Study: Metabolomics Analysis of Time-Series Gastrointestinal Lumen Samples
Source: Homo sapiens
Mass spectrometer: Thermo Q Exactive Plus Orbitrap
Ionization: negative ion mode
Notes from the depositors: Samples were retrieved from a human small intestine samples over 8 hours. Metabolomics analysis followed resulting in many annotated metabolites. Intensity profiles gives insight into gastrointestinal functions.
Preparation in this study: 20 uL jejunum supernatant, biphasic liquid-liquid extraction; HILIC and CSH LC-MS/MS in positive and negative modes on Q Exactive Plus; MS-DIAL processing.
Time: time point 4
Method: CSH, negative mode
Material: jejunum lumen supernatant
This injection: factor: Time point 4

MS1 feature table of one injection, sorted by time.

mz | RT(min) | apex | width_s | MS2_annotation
154.9457 | 2.72 | 2.2e6 | 3 |
465.3024 | 2.79 | 1.3e7 | 2 |
307.2630 | 2.80 | 2.0e6 | 3 |
591.3881 | 2.82 | 1.1e6 | 3 |
154.9457 | 2.83 | 2.1e6 | 5 |
415.3049 | 2.84 | 6.8e5 | 3 |
269.2476 | 2.84 | 6.2e6 | 3 |
141.0152 | 2.84 | 4.4e6 | 6 |
286.9107 | 2.86 | 6.6e5 | 26 |
212.0141 | 2.89 | 9.4e5 | 5 |
154.9457 | 2.90 | 2.3e6 | 7 |
212.1306 | 2.92 | 1.4e6 | 13 |
212.0166 | 2.93 | 1.3e6 | 2 |
403.3048 | 2.95 | 1.1e6 | 3 |
212.0189 | 2.97 | 1.3e6 | 3 |
154.9458 | 2.98 | 2.1e6 | 114 |
232.9233 | 2.98 | 1.3e6 | 36 |
141.0153 | 2.99 | 4.6e6 | 7 |
212.1277 | 3.02 | 1.2e6 | 5 |
212.0210 | 3.02 | 6.5e5 | 2 |
212.0150 | 3.04 | 1.2e6 | 5 |
140.9997 | 3.05 | 8.4e5 | 67 |
403.3047 | 3.05 | 6.7e7 | 3 |
379.2604 | 3.05 | 1.2e7 | 3 |
389.2893 | 3.05 | 1.0e7 | 2 |
141.0152 | 3.05 | 5.0e6 | 3 |
269.2475 | 3.05 | 1.4e6 | 3 |
141.0152 | 3.09 | 5.0e6 | 2 |
208.9334 | 3.10 | 1.1e6 | 7 |
210.9302 | 3.10 | 5.7e5 | 8 |
286.9108 | 3.10 | 6.7e5 | 6 |
174.9522 | 3.11 | 8.3e5 | 179 |
141.0153 | 3.15 | 4.7e6 | 3 |
212.1339 | 3.17 | 5.9e5 | 4 |
369.2391 | 3.17 | 1.2e6 | 10 |
141.0152 | 3.18 | 5.3e6 | 7 |
367.2425 | 3.18 | 3.7e6 | 18 |
392.2902 | 3.18 | 2.4e6 | 35 |
377.2713 | 3.18 | 2.0e6 | 7 |
457.3153 | 3.19 | 6.2e6 | 3 |
463.3263 | 3.19 | 1.3e6 | 7 |
212.0209 | 3.19 | 7.0e5 | 4 |
139.0053 | 3.19 | 6.2e5 | 4 |
433.2707 | 3.20 | 1.2e6 | 3 |
501.3222 | 3.20 | 9.5e5 | 3 |
487.3065 | 3.20 | 5.9e5 | 3 |
283.2630 | 3.20 | 1.3e8 | 3 |
379.2505 | 3.20 | 4.3e6 | 3 |
365.2657 | 3.20 | 3.5e6 | 3 |
351.2502 | 3.20 | 1.0e6 | 3 |
329.2683 | 3.20 | 6.1e5 | 2 |
567.5334 | 3.20 | 5.9e5 | 2 |
615.5367 | 3.21 | 1.1e6 | 3 |
368.2457 | 3.22 | 7.6e5 | 10 |
212.1275 | 3.25 | 1.2e6 | 4 |
212.0140 | 3.25 | 1.0e6 | 5 |
212.1309 | 3.27 | 1.5e6 | 37 |
212.1338 | 3.28 | 6.0e5 | 3 |
309.2787 | 3.29 | 1.9e6 | 2 |
141.0152 | 3.29 | 5.0e6 | 2 |
212.0691 | 3.30 | 3.6e6 | 3 |
417.3205 | 3.31 | 7.6e5 | 2 |
286.9108 | 3.33 | 6.8e5 | 98 |
126.9996 | 3.34 | 6.9e5 | 43 |
212.0147 | 3.42 | 1.2e6 | 3 |
141.0152 | 3.42 | 5.5e6 | 8 |
126.9996 | 3.44 | 7.7e5 | 12 |
212.0208 | 3.45 | 5.8e5 | 3 |
141.0153 | 3.48 | 5.6e6 | 9 |
212.0643 | 3.48 | 2.3e6 | 5 |
212.0582 | 3.48 | 7.1e5 | 191 |
141.0153 | 3.61 | 5.4e6 | 4 |
212.0175 | 3.62 | 1.4e6 | 15 |
212.1343 | 3.62 | 5.7e5 | 2 |
212.0145 | 3.66 | 1.1e6 | 5 |
609.3907 | 3.66 | 8.6e5 | 2 |
141.0152 | 3.68 | 5.3e6 | 2 |
140.9996 | 3.70 | 7.5e5 | 5 |
212.0157 | 3.71 | 1.3e6 | 2 |
212.1333 | 3.71 | 7.8e5 | 1 |
140.9996 | 3.72 | 7.5e5 | 2 |
141.0153 | 3.75 | 5.7e6 | 5 |
212.0185 | 3.75 | 1.5e6 | 13 |
126.9996 | 3.76 | 8.1e5 | 12 |
311.2944 | 3.78 | 3.3e6 | 3 |
212.1274 | 3.82 | 8.8e5 | 3 |
126.9996 | 3.82 | 7.8e5 | 5 |
212.0145 | 3.82 | 1.1e6 | 6 |
141.0153 | 3.84 | 5.8e6 | 4 |
140.9997 | 3.85 | 7.7e5 | 20 |
212.1326 | 3.87 | 1.1e6 | 5 |
141.0153 | 3.90 | 5.9e6 | 4 |
126.9996 | 3.91 | 7.6e5 | 8 |
141.0153 | 3.93 | 6.0e6 | 2 |
212.0146 | 3.94 | 1.1e6 | 6 |
212.1333 | 3.99 | 1.1e6 | 7 |
126.9996 | 4.05 | 7.6e5 | 5 |
611.4064 | 4.05 | 5.1e6 | 3 |
635.4508 | 4.05 | 2.4e6 | 3 |
212.0176 | 4.05 | 1.4e6 | 24 |
212.1279 | 4.07 | 1.2e6 | 2 |
141.0153 | 4.08 | 6.2e6 | 12 |
212.1315 | 4.12 | 1.4e6 | 1 |
833.5167 | 4.12 | 6.4e5 | 3 | PI 34:2, C43H79O13P [M-H]-
141.0153 | 4.19 | 6.2e6 | 15 |
126.9996 | 4.21 | 8.3e5 | 10 |
212.0204 | 4.22 | 7.9e5 | 2 |
212.0142 | 4.24 | 1.1e6 | 3 |
212.1288 | 4.27 | 1.4e6 | 6 |
126.9996 | 4.28 | 8.0e5 | 3 |
481.3286 | 4.30 | 6.3e5 | 4 |
515.3934 | 4.31 | 7.0e5 | 3 |
126.9996 | 4.32 | 8.1e5 | 4 |
212.0146 | 4.35 | 1.2e6 | 4 |
212.1274 | 4.35 | 1.2e6 | 3 |
212.1271 | 4.39 | 9.2e5 | 4 |
212.0179 | 4.41 | 1.4e6 | 15 |
339.3255 | 4.42 | 1.1e6 | 3 |
212.1331 | 4.44 | 1.1e6 | 5 |
417.3358 | 4.44 | 7.9e5 | 3 |
212.0207 | 4.49 | 8.0e5 | 3 |
141.0153 | 4.51 | 6.2e6 | 12 |
212.1330 | 4.52 | 1.3e6 | 2 |
141.0153 | 4.61 | 6.1e6 | 3 |
212.0151 | 4.63 | 1.4e6 | 3 |
212.0202 | 4.65 | 9.6e5 | 2 |
141.0153 | 4.66 | 6.3e6 | 3 |
212.1277 | 4.68 | 1.3e6 | 4 |
212.1337 | 4.70 | 8.6e5 | 1 |
126.9996 | 4.72 | 9.1e5 | 5 |
212.1309 | 4.73 | 1.4e6 | 6 |
212.0192 | 4.74 | 1.4e6 | 4 |
141.0153 | 4.78 | 6.4e6 | 10 |
126.9996 | 4.86 | 9.4e5 | 3 |
141.0153 | 4.86 | 7.3e6 | 1 |
212.0182 | 4.87 | 1.5e6 | 4 |
139.0054 | 4.87 | 5.8e5 | 5 |
212.1329 | 4.88 | 1.2e6 | 5 |
126.9996 | 4.89 | 1.1e6 | 2 |
358.1498 | 4.89 | 8.9e5 | 5 |
507.3735 | 4.89 | 6.1e5 | 5 |
293.1747 | 4.89 | 8.0e5 | 5 |
463.3265 | 4.90 | 1.9e6 | 6 |
141.0153 | 4.91 | 8.0e6 | 3 |
505.3733 | 4.91 | 7.0e6 | 5 |
491.3576 | 4.91 | 2.6e6 | 6 |
377.2714 | 4.91 | 2.0e6 | 6 |
126.9996 | 4.91 | 1.1e6 | 4 |
449.3107 | 4.91 | 7.0e5 | 6 |
212.0154 | 4.93 | 1.5e6 | 2 |
212.1265 | 4.95 | 7.7e5 | 5 |
141.0153 | 5.00 | 6.4e6 | 5 |
126.9996 | 5.05 | 8.3e5 | 1 |
141.0153 | 5.07 | 7.2e6 | 2 |
367.2425 | 5.08 | 2.5e6 | 7 |
139.0054 | 5.08 | 6.2e5 | 9 |
212.0183 | 5.10 | 1.6e6 | 7 |
481.3287 | 5.10 | 1.2e6 | 7 |
749.5316 | 5.11 | 2.1e7 | 3 |
141.0153 | 5.11 | 6.9e6 | 3 |
775.5949 | 5.11 | 4.0e6 | 4 | C40H81N2O6P [M+CH3COO]-
491.3575 | 5.11 | 1.9e6 | 5 |
506.3755 | 5.11 | 1.3e6 | 6 |
369.2392 | 5.11 | 9.3e5 | 8 |
816.5737 | 5.11 | 9.2e5 | 4 | PC 34:2, C42H80NO8P [M+CH3COO]-
831.5348 | 5.11 | 7.2e5 | 4 |
331.2659 | 5.11 | 6.6e5 | 6 |
293.1746 | 5.11 | 6.3e5 | 5 |
212.1307 | 5.12 | 1.6e6 | 20 |
367.3566 | 5.14 | 1.7e6 | 4 |
212.1280 | 5.14 | 1.3e6 | 4 |
126.9996 | 5.16 | 8.6e5 | 6 |
141.0153 | 5.17 | 6.8e6 | 7 |
126.9996 | 5.19 | 9.1e5 | 2 |
212.0196 | 5.20 | 1.3e6 | 5 |
141.0153 | 5.24 | 6.7e6 | 2 |
126.9996 | 5.24 | 9.2e5 | 5 |
212.0161 | 5.25 | 1.5e6 | 13 |
126.9996 | 5.29 | 9.8e5 | 3 |
212.1296 | 5.32 | 1.5e6 | 8 |
126.9996 | 5.35 | 9.3e5 | 3 |
141.0153 | 5.35 | 7.0e6 | 11 |
212.1320 | 5.38 | 1.5e6 | 2 |
212.0200 | 5.39 | 1.1e6 | 4 |
126.9996 | 5.40 | 1.0e6 | 4 |
212.0138 | 5.43 | 8.8e5 | 5 |
212.0201 | 5.49 | 1.0e6 | 4 |
473.3982 | 5.54 | 2.0e7 | 4 |
141.0153 | 5.54 | 7.3e6 | 7 |
509.3747 | 5.54 | 4.2e6 | 4 |
519.4036 | 5.54 | 2.5e6 | 4 | C32H55O5-
212.0139 | 5.55 | 9.9e5 | 2 |
212.0168 | 5.56 | 1.5e6 | 17 |
818.5898 | 5.57 | 3.9e6 | 4 |
141.0153 | 5.63 | 7.6e6 | 5 |
212.1281 | 5.63 | 1.2e6 | 1 |
212.0201 | 5.64 | 1.0e6 | 3 |
572.4797 | 5.68 | 9.0e5 | 4 |
212.0141 | 5.68 | 9.6e5 | 5 |
212.1278 | 5.70 | 1.2e6 | 4 |
141.0153 | 5.72 | 7.4e6 | 8 |
212.1339 | 5.72 | 8.2e5 | 2 |
126.9996 | 5.77 | 1.1e6 | 6 |
212.0178 | 5.80 | 1.5e6 | 16 |
141.0153 | 5.84 | 7.2e6 | 5 |
212.0209 | 5.92 | 8.9e5 | 5 |
126.9996 | 6.01 | 9.7e5 | 3 |
141.0153 | 6.02 | 7.8e6 | 5 |
586.4954 | 6.02 | 4.5e6 | 4 |
610.5397 | 6.02 | 3.6e6 | 4 | Cer 35:1;O2, C35H69NO3 [M+CH3COO]-
613.5143 | 6.02 | 8.4e5 | 4 |
596.5242 | 6.03 | 1.5e6 | 3 | C36H70NO5-
212.1323 | 6.03 | 1.3e6 | 2 |
491.3577 | 6.03 | 6.4e5 | 5 |
212.1291 | 6.04 | 1.5e6 | 7 |
212.0152 | 6.06 | 1.3e6 | 3 |
141.0153 | 6.08 | 7.2e6 | 2 |
212.1330 | 6.09 | 1.1e6 | 3 |
126.9996 | 6.09 | 1.0e6 | 3 |
141.0153 | 6.12 | 7.5e6 | 2 |
212.0199 | 6.13 | 1.2e6 | 3 |
141.0153 | 6.17 | 8.1e6 | 6 |
126.9996 | 6.17 | 1.1e6 | 12 |
212.1298 | 6.19 | 1.5e6 | 8 |
212.0159 | 6.20 | 1.4e6 | 6 |
212.1331 | 6.24 | 1.2e6 | 3 |
718.5376 | 6.29 | 1.7e6 | 4 | PE 34:0, C39H78NO8P [M-H]-
212.1326 | 6.29 | 1.4e6 | 4 |
141.0153 | 6.33 | 7.9e6 | 7 |
212.1293 | 6.34 | 1.5e6 | 8 |
212.0138 | 6.34 | 8.4e5 | 2 |
126.9996 | 6.37 | 1.1e6 | 5 |
546.5435 | 6.37 | 6.5e5 | 3 |
212.1326 | 6.38 | 1.4e6 | 6 |
212.0193 | 6.38 | 1.5e6 | 5 |
141.0153 | 6.46 | 8.0e6 | 7 |
126.9997 | 6.47 | 1.2e6 | 10 |
212.0142 | 6.49 | 1.0e6 | 2 |
212.0138 | 6.54 | 8.9e5 | 2 |
212.0191 | 6.55 | 1.4e6 | 3 |
126.9996 | 6.56 | 1.1e6 | 2 |
141.0153 | 6.59 | 8.6e6 | 6 |
126.9997 | 6.59 | 1.3e6 | 5 |
141.0153 | 6.65 | 8.1e6 | 1 |
212.1277 | 6.66 | 1.2e6 | 5 |
126.9997 | 6.68 | 1.2e6 | 4 |
212.1310 | 6.69 | 1.5e6 | 9 |
212.0137 | 6.69 | 8.2e5 | 4 |
212.1340 | 6.69 | 6.2e5 | 5 |
141.0153 | 6.72 | 8.9e6 | 4 |
126.9997 | 6.74 | 1.3e6 | 1 |
212.0135 | 6.75 | 7.0e5 | 1 |
126.9996 | 6.78 | 1.2e6 | 3 |
212.1326 | 6.79 | 1.4e6 | 2 |
212.0170 | 6.83 | 1.5e6 | 17 |
141.0153 | 6.83 | 9.3e6 | 8 |
529.4608 | 6.84 | 9.8e6 | 4 | C35H61O3-
565.4376 | 6.85 | 8.0e5 | 4 |
212.1294 | 6.86 | 1.5e6 | 3 |
212.0203 | 6.86 | 1.0e6 | 2 |
212.0141 | 6.87 | 1.1e6 | 3 |
214.0799 | 6.91 | 9.4e5 | 6 |
126.9997 | 6.93 | 1.3e6 | 6 |
141.0153 | 6.95 | 9.8e6 | 3 |
212.1330 | 6.95 | 1.3e6 | 2 |
141.0153 | 7.01 | 9.6e6 | 3 |
126.9997 | 7.02 | 1.4e6 | 2 |
212.0169 | 7.07 | 1.5e6 | 17 |
212.1341 | 7.07 | 6.4e5 | 1 |
141.0153 | 7.07 | 1.0e7 | 4 |
212.1276 | 7.13 | 1.4e6 | 3 |
141.0153 | 7.14 | 1.0e7 | 2 |
126.9997 | 7.14 | 1.5e6 | 7 |
212.1314 | 7.16 | 1.5e6 | 12 |
141.0153 | 7.17 | 1.0e7 | 3 |
126.9997 | 7.21 | 1.4e6 | 5 |
141.0153 | 7.22 | 1.0e7 | 2 |
141.0153 | 7.26 | 1.2e7 | 4 |
212.1326 | 7.27 | 1.3e6 | 4 |
141.0153 | 7.31 | 1.1e7 | 3 |
212.1283 | 7.34 | 1.3e6 | 2 |
212.1326 | 7.36 | 1.4e6 | 2 |
141.0153 | 7.37 | 1.2e7 | 4 |
126.9996 | 7.37 | 1.4e6 | 2 |
126.9996 | 7.39 | 1.6e6 | 3 |
212.0140 | 7.40 | 1.0e6 | 3 |
141.0153 | 7.43 | 1.2e7 | 1 |
212.0206 | 7.43 | 9.0e5 | 2 |
126.9997 | 7.44 | 1.6e6 | 4 |
141.0153 | 7.46 | 1.2e7 | 2 |
214.0789 | 7.47 | 1.0e6 | 72 |
126.9997 | 7.48 | 1.6e6 | 2 |
212.1333 | 7.50 | 1.3e6 | 2 |
212.0169 | 7.51 | 1.5e6 | 20 |
212.0197 | 7.55 | 1.3e6 | 5 |
141.0153 | 7.55 | 1.3e7 | 4 |
126.9997 | 7.56 | 1.7e6 | 3 |
212.1277 | 7.56 | 1.4e6 | 3 |
126.9997 | 7.58 | 1.8e6 | 3 |
214.0799 | 7.59 | 9.1e5 | 3 |
212.0188 | 7.64 | 1.4e6 | 7 |
212.1331 | 7.64 | 1.0e6 | 2 |
141.0153 | 7.68 | 1.3e7 | 4 |
126.9997 | 7.69 | 1.8e6 | 8 |
212.0155 | 7.71 | 1.5e6 | 6 |
141.0153 | 7.73 | 1.3e7 | 3 |
212.0181 | 7.80 | 1.5e6 | 7 |
126.9997 | 7.81 | 2.1e6 | 4 |
141.0154 | 7.82 | 1.5e7 | 7 |
212.0147 | 7.91 | 1.3e6 | 3 |
212.1276 | 7.91 | 1.2e6 | 2 |
212.0201 | 7.92 | 1.3e6 | 5 |
141.0153 | 7.95 | 1.6e7 | 4 |
212.0174 | 7.98 | 1.5e6 | 6 |
126.9997 | 7.99 | 2.1e6 | 2 |
212.1309 | 7.99 | 1.5e6 | 18 |
212.0146 | 7.99 | 1.0e6 | 2 |
212.1273 | 7.99 | 1.2e6 | 5 |
126.9997 | 8.02 | 2.0e6 | 2 |
141.0153 | 8.06 | 1.6e7 | 7 |
212.0142 | 8.06 | 1.1e6 | 3 |
126.9999 | 8.09 | 2.1e6 | 3 |
212.1331 | 8.10 | 1.2e6 | 5 |
141.0153 | 8.15 | 1.6e7 | 3 |
212.1288 | 8.15 | 1.5e6 | 1 |
141.0153 | 8.17 | 1.6e7 | 1 |
141.0153 | 8.20 | 1.7e7 | 6 |
126.9997 | 8.20 | 2.5e6 | 4 |
212.0140 | 8.24 | 1.0e6 | 3 |
126.9997 | 8.27 | 2.5e6 | 5 |
212.0198 | 8.27 | 1.0e6 | 3 |
212.1303 | 8.32 | 1.5e6 | 14 |
141.0154 | 8.33 | 1.7e7 | 3 |
126.9997 | 8.40 | 2.4e6 | 3 |
141.0153 | 8.44 | 1.8e7 | 5 |
212.0150 | 8.44 | 1.3e6 | 1 |
212.0206 | 8.47 | 8.0e5 | 2 |
212.1296 | 8.54 | 1.5e6 | 11 |
212.0210 | 8.55 | 7.3e5 | 2 |
141.0153 | 8.63 | 2.0e7 | 7 |
212.1286 | 8.68 | 1.4e6 | 2 |
141.0153 | 8.68 | 2.0e7 | 3 |
141.0153 | 8.72 | 2.0e7 | 1 |
212.1316 | 8.72 | 1.5e6 | 3 |
126.9999 | 8.77 | 2.8e6 | 2 |
212.0147 | 8.77 | 1.3e6 | 6 |
141.0153 | 8.79 | 2.0e7 | 6 |
212.0206 | 8.80 | 7.7e5 | 4 |
212.1328 | 8.81 | 1.4e6 | 3 |
141.0153 | 8.84 | 2.1e7 | 3 |
126.9999 | 8.88 | 2.6e6 | 2 |
212.1326 | 8.91 | 1.3e6 | 6 |
212.0148 | 8.94 | 1.2e6 | 3 |
141.0154 | 8.98 | 2.2e7 | 4 |
154.9459 | 8.98 | 1.1e6 | 219 |
126.9997 | 9.00 | 3.3e6 | 6 |
212.0178 | 9.01 | 1.5e6 | 45 |
212.1274 | 9.06 | 1.0e6 | 9 |
141.0154 | 9.07 | 2.2e7 | 3 |
141.0154 | 9.10 | 2.3e7 | 2 |
212.1331 | 9.14 | 1.2e6 | 2 |
141.0154 | 9.15 | 2.2e7 | 4 |
212.1306 | 9.20 | 1.5e6 | 19 |
212.0180 | 9.21 | 1.5e6 | 12 |
141.0154 | 9.22 | 2.3e7 | 3 |
126.9997 | 9.23 | 3.6e6 | 5 |
212.1330 | 9.24 | 1.1e6 | 3 |
212.0139 | 9.25 | 9.4e5 | 1 |
141.0154 | 9.27 | 2.3e7 | 3 |
212.1271 | 9.27 | 9.6e5 | 4 |
126.9999 | 9.29 | 3.2e6 | 2 |
126.9997 | 9.36 | 3.5e6 | 6 |
141.0154 | 9.37 | 2.5e7 | 7 |
212.1333 | 9.41 | 1.0e6 | 2 |
141.0154 | 9.46 | 2.5e7 | 5 |
212.0164 | 9.46 | 1.5e6 | 9 |
212.1303 | 9.47 | 1.5e6 | 3 |
212.0205 | 9.47 | 8.5e5 | 3 |
212.1283 | 9.49 | 1.5e6 | 6 |
214.0789 | 9.52 | 9.9e5 | 105 |
212.0192 | 9.54 | 1.5e6 | 5 |
141.0154 | 9.58 | 2.4e7 | 5 |
126.9999 | 9.59 | 3.8e6 | 2 |
202.9861 | 9.59 | 9.6e5 | 238 |
212.0160 | 9.60 | 1.5e6 | 4 |
212.1283 | 9.62 | 1.3e6 | 5 |
126.9997 | 9.64 | 3.8e6 | 2 |
141.0154 | 9.68 | 2.6e7 | 3 |
126.9997 | 9.68 | 3.9e6 | 4 |
141.0154 | 9.71 | 2.5e7 | 3 |
212.0202 | 9.73 | 1.2e6 | 10 |
126.9999 | 9.79 | 3.6e6 | 3 |
212.1301 | 9.83 | 1.6e6 | 13 |
141.0154 | 9.84 | 2.8e7 | 8 |
126.9997 | 9.86 | 4.0e6 | 9 |
141.0154 | 9.95 | 2.7e7 | 7 |
212.0139 | 9.99 | 1.0e6 | 4 |
141.0154 | 10.00 | 2.7e7 | 2 |
126.9997 | 10.01 | 4.0e6 | 4 |
212.0584 | 10.03 | 7.7e5 | 157 |
